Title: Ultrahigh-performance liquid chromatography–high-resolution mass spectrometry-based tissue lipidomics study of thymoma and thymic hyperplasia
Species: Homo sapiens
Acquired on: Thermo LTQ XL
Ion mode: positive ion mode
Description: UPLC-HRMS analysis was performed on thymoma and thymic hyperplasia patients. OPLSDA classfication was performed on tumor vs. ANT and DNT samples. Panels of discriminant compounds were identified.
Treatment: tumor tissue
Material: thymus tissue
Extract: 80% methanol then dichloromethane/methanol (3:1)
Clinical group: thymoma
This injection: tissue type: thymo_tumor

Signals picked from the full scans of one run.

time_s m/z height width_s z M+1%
683 330.336 2.0e4 33 - -
683 358.367 1.6e4 32 - -
683 681.659 1.3e4 14 - -
684 139.122 1.5e4 16 - -
684 125.107 1.4e4 35 - -
684 657.483 1.3e4 17 1 46
685 636.596 1.2e4 17 1 47
685 636.529 1.2e4 15 - -
686 118.086 7.3e4 99 - -
686 115.122 4.1e4 31 - -
686 641.509 2.7e4 17 1 35
686 705.560 1.5e4 16 1 31
686 636.585 1.4e4 13 - -
686 636.598 1.2e4 9 1 48
686 708.509 1.2e4 19 - -
687 240.268 9.9e4 17 1 11
687 521.539 5.8e4 16 1 26
687 145.169 4.7e4 27 1 5
688 503.492 2.4e4 12 1 24
688 530.511 1.3e4 16 1 26
690 529.507 4.9e4 13 - -
690 266.284 3.0e4 21 - -
690 688.586 1.4e4 15 1 48
691 593.596 4.6e4 13 1 26
691 638.559 3.8e4 9 - -
692 780.590 4.3e4 17 1 46
693 762.567 3.4e4 6 - -
694 611.606 1.3e4 11 1 58
694 790.586 1.2e4 5 - -
695 121.122 1.2e5 22 - -
695 728.557 2.5e4 20 - -
697 661.558 1.9e4 22 - -
698 190.653 1.1e4 19 - -
699 566.549 8.6e4 17 1 29
699 826.628 2.1e4 17 1 50
699 842.588 1.2e4 27 1 78
700 660.554 4.9e4 26 - -
701 791.642 2.5e4 9 - -
701 762.534 1.4e4 17 1 67
701 547.554 1.2e4 21 - -
702 762.557 2.8e4 6 1 44
702 797.604 1.9e4 10 - -
702 762.666 1.8e4 17 1 59
703 762.637 6.2e4 14 1 17
703 788.536 4.6e4 13 - -
703 789.689 3.5e4 25 1 36
703 763.640 3.1e4 14 - -
703 762.675 2.3e4 16 1 19
703 822.596 1.5e4 20 - -
704 790.572 2.5e4 15 1 38
704 788.415 2.2e4 18 1 45
704 786.605 1.3e4 14 - -
705 788.551 7.9e4 28 - -
705 283.741 2.3e4 35 - -
705 789.525 2.4e4 10 - -
706 788.559 5.2e4 14 1 57
706 788.714 4.7e4 9 1 50
706 198.736 1.7e4 21 - -
706 789.482 1.3e4 15 - -
706 655.530 1.1e4 8 - -
706 788.338 1.1e4 16 - -
707 788.696 6.7e4 7 - -
707 788.511 4.3e4 15 1 58
707 788.942 1.7e4 22 - -
707 788.361 1.4e4 22 2 96
707 198.734 1.3e4 11 - -
707 788.292 1.3e4 10 1 65
708 788.443 3.1e4 19 3 92
708 788.492 3.1e4 30 - -
708 788.798 2.7e4 16 1 45
708 788.430 2.0e4 26 2 59
708 788.316 1.4e4 21 2 153
708 789.785 1.4e4 13 - -
708 789.007 1.3e4 9 1 72
708 788.334 1.3e4 16 1 56
709 273.493 1.8e4 13 - -
709 788.387 1.5e4 14 2 122
709 788.916 1.4e4 26 3 72
709 823.599 1.4e4 15 1 44
709 788.907 1.3e4 23 3 87
709 790.682 1.3e4 8 - -
709 429.243 1.2e4 13 - -
710 789.700 2.8e4 7 - -
710 197.407 1.8e4 32 - -
710 198.739 1.6e4 11 - -
710 788.370 1.5e4 21 2 96
710 788.952 1.5e4 13 1 51
711 792.623 4.1e4 28 - -
711 686.570 4.0e4 25 - -
711 197.156 3.9e4 30 - -
711 788.345 1.8e4 15 1 49
711 788.988 1.5e4 11 1 33
711 789.792 1.4e4 13 - -
711 812.712 1.3e4 24 - -
711 791.193 1.3e4 15 - -
711 788.243 1.2e4 16 - -
711 789.078 1.1e4 12 - -
712 822.632 3.5e4 21 1 46
712 196.852 2.6e4 13 - -
712 811.630 2.5e4 11 1 50
